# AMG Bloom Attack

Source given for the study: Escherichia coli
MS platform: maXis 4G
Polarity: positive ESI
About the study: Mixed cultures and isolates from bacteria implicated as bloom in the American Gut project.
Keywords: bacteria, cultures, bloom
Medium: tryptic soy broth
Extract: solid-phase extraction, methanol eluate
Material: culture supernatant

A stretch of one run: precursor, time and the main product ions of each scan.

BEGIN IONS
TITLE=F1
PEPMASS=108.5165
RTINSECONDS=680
78.0002 32
82.0767 23
86.0077 24
87.0003 100
88.0046 18
94.0224 12
95.0096 21
95.9918 21
96.0085 77
96.1108 10
96.9958 19
98.9953 11
99.0107 19
105.0115 25
END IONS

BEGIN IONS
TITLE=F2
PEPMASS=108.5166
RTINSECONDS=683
77.9959 25
86.0024 10
87.0023 100
89.9052 10
90.9039 13
95.0103 8
96.0055 58
97.0076 29
105.0121 27
106.0202 12
END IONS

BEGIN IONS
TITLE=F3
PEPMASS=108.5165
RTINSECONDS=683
87.0026 100
95.0120 9
96.0098 85
105.0126 9
END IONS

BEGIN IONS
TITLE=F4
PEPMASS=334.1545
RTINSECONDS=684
123.0238 12
136.0373 52
140.9785 12
143.0874 13
146.8607 8
155.0627 12
158.0071 14
172.0040 12
172.0752 36
182.0842 6
186.0895 12
189.0687 11
197.0982 15
198.1035 10
199.1297 48
199.8668 11
217.0045 16
217.0964 49
219.1017 7
235.0978 14
256.0783 12
262.1077 9
274.0640 7
289.0641 13
289.1041 15
293.2608 12
298.0182 10
316.1522 8
331.1144 21
332.3109 11
334.1544 100
END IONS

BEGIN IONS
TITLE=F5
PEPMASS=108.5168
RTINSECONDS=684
76.9973 8
77.9989 21
86.0044 11
87.0027 68
96.0084 100
105.0121 20
END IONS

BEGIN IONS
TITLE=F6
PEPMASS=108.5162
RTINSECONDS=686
77.9945 7
87.0036 100
95.0097 7
96.0117 39
97.9902 5
105.0119 14
END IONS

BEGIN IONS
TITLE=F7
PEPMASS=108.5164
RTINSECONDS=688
77.9973 17
81.0305 5
86.0069 10
86.9815 5
87.0017 100
94.0125 7
95.0084 14
95.9700 8
96.0083 29
105.0112 17
END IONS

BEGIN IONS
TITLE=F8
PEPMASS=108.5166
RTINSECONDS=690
77.9961 7
87.0026 100
87.1195 4
96.0074 60
105.0117 16
107.0159 6
END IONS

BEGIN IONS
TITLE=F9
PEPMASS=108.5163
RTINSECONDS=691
77.9971 40
80.0570 11
86.0041 14
87.0043 100
95.0092 12
96.0068 64
106.0096 14
END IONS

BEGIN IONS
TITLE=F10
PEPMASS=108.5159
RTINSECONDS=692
77.9985 16
82.0669 8
87.0025 100
90.9470 6
95.0112 7
96.0081 55
96.0612 5
END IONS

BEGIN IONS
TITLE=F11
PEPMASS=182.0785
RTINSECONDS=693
93.0563 5
96.9687 11
108.9504 12
109.0717 6
111.0917 7
113.9634 8
116.0667 11
117.9728 4
121.0675 23
129.0677 12
130.1026 5
131.9604 6
135.0925 21
138.0578 5
139.0881 9
140.0631 26
140.9499 9
141.9561 16
153.1375 14
154.1388 11
155.1161 42
157.9673 19
159.9649 43
161.0047 6
163.0893 13
164.0656 8
164.0901 9
164.1199 12
166.0886 10
182.0805 100
END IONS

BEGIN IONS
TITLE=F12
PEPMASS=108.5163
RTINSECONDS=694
86.0013 14
87.0028 100
95.0115 13
96.0067 90
98.0125 11
105.0120 35
106.0337 17
END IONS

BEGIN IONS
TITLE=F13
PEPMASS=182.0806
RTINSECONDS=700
85.0706 7
86.0964 7
97.0739 6
123.0849 6
125.0707 9
147.0882 8
153.1389 21
155.1132 21
156.0657 8
164.0607 7
165.0734 12
166.1046 10
182.0784 100
END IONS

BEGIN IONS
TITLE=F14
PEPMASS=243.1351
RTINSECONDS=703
81.0291 6
86.0942 5
97.1005 6
120.0801 18
125.0685 8
133.9911 6
144.1081 5
148.0863 7
154.0677 11
165.0492 4
202.1764 6
211.9193 4
226.1811 9
243.1360 100
END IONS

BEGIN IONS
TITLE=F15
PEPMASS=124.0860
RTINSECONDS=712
115.9595 7
124.0861 100
END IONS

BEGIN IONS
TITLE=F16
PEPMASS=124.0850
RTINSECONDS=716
80.0464 8
95.0477 7
115.9605 5
120.9535 6
124.0848 100
END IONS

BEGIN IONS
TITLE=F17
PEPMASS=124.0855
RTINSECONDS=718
79.0523 8
80.0564 5
109.0837 6
124.0857 100
END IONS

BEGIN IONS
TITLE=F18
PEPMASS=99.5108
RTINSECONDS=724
78.9945 14
79.9946 9
88.0028 90
97.0067 100
98.0057 71
END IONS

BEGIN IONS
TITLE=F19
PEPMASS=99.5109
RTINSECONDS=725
74.9344 5
78.9972 13
88.0021 38
89.0091 4
92.9978 9
97.0086 100
98.0055 6
END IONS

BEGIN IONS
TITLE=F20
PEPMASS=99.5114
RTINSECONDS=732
79.9966 8
87.0028 58
92.9485 9
96.0074 27
97.0087 100
97.0316 12
98.0067 29
END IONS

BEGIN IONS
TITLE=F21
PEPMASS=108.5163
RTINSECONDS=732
77.9985 14
81.9978 11
87.0032 100
96.0077 35
98.0120 12
105.0306 6
END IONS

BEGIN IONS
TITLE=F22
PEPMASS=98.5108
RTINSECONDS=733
81.0381 5
87.0018 100
88.0229 12
95.0198 9
96.0082 57
97.0070 16
END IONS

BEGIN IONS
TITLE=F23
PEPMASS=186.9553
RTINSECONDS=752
84.9610 16
100.9906 11
101.9620 12
105.9325 11
113.1150 17
116.0012 11
118.9405 19
119.9711 11
127.0899 9
128.9475 22
135.9416 10
136.9505 22
142.0197 18
144.9221 11
145.0183 10
145.9343 13
145.9501 11
146.9604 22
147.0721 12
147.9896 11
148.9711 12
150.9546 14
152.0875 13
153.9546 17
160.0904 12
161.0661 38
162.0060 13
162.9998 11
163.9378 52
165.1367 18
172.0257 14
173.0769 12
175.0783 21
176.0685 23
181.9522 100
182.9417 19
END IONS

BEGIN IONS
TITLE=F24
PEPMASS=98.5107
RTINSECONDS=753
77.9972 8
79.0143 6
82.9929 8
86.0046 10
87.0040 100
96.0068 47
END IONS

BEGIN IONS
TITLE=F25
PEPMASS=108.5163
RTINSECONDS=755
77.9195 8
77.9938 11
86.0057 18
87.0031 72
90.1145 8
96.0077 100
97.9506 7
105.0086 23
END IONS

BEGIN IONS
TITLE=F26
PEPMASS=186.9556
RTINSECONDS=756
86.0930 9
86.9587 12
87.0993 14
94.9451 10
102.9711 12
105.9331 54
107.0830 9
118.9411 41
123.9445 22
124.0365 10
125.0356 9
128.9487 14
135.0686 11
135.9448 30
143.0599 11
145.9281 39
146.9589 29
147.0715 12
150.9530 12
152.0650 19
153.0833 11
153.9540 9
155.9992 10
161.0714 75
163.0050 20
163.1162 10
163.9389 60
164.0792 13
165.1376 16
170.0717 27
173.0778 56
174.9895 10
175.0868 20
176.0609 25
181.9507 100
184.0833 13
END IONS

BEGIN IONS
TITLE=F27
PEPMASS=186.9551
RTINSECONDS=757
83.0705 18
88.9654 21
96.0751 15
97.0072 21
98.0567 24
105.9309 43
116.0023 15
117.9403 29
118.9421 82
123.9392 20
124.9514 18
128.9500 25
129.9833 25
135.9402 19
136.9525 43
138.9731 16
144.9933 38
145.9301 40
145.9560 14
146.9650 65
152.0655 24
153.9539 32
154.9622 28
157.9957 27
158.0951 17
163.9179 22
163.9382 74
164.0740 27
168.9256 18
170.0753 26
171.0388 14
173.0805 38
181.0072 29
181.1239 24
181.9519 100
182.9516 21
END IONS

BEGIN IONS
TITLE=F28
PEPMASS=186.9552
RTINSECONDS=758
84.9614 21
98.0656 22
100.9387 13
101.9847 15
105.9345 71
113.9625 30
116.9831 16
118.9446 22
128.9442 44
131.9714 14
136.9579 16
141.9438 51
145.9275 57
146.9611 47
148.9744 17
149.0093 18
151.0128 22
153.9554 35
159.9709 19
161.0688 60
163.0694 18
163.1130 35
163.9464 49
164.0733 19
164.9392 19
165.9784 31
169.0234 17
170.0708 20
173.0800 100
176.0565 31
181.1280 24
181.9511 91
182.0507 17
182.0862 17
183.0154 23
185.0516 19
END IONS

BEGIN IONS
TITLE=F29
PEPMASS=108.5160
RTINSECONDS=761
87.0025 100
89.9372 7
95.0090 11
96.0060 64
END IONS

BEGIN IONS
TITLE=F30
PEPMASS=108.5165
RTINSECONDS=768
74.9195 7
82.9961 11
86.0044 26
87.0025 100
96.0050 32
105.0172 11
END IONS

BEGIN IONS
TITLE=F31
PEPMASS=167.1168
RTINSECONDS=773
84.9575 100
102.9693 13
103.9668 5
120.0817 7
123.0905 8
125.0733 26
125.9592 11
125.9848 25
126.0895 8
126.9737 7
130.9977 12
133.0152 10
133.0737 14
133.9927 6
134.0805 10
137.0683 8
139.0881 21
139.1174 21
142.9619 10
144.0018 9
149.0181 9
149.1051 8
149.9686 6
156.0475 13
156.9477 12
162.9986 14
167.1149 84
END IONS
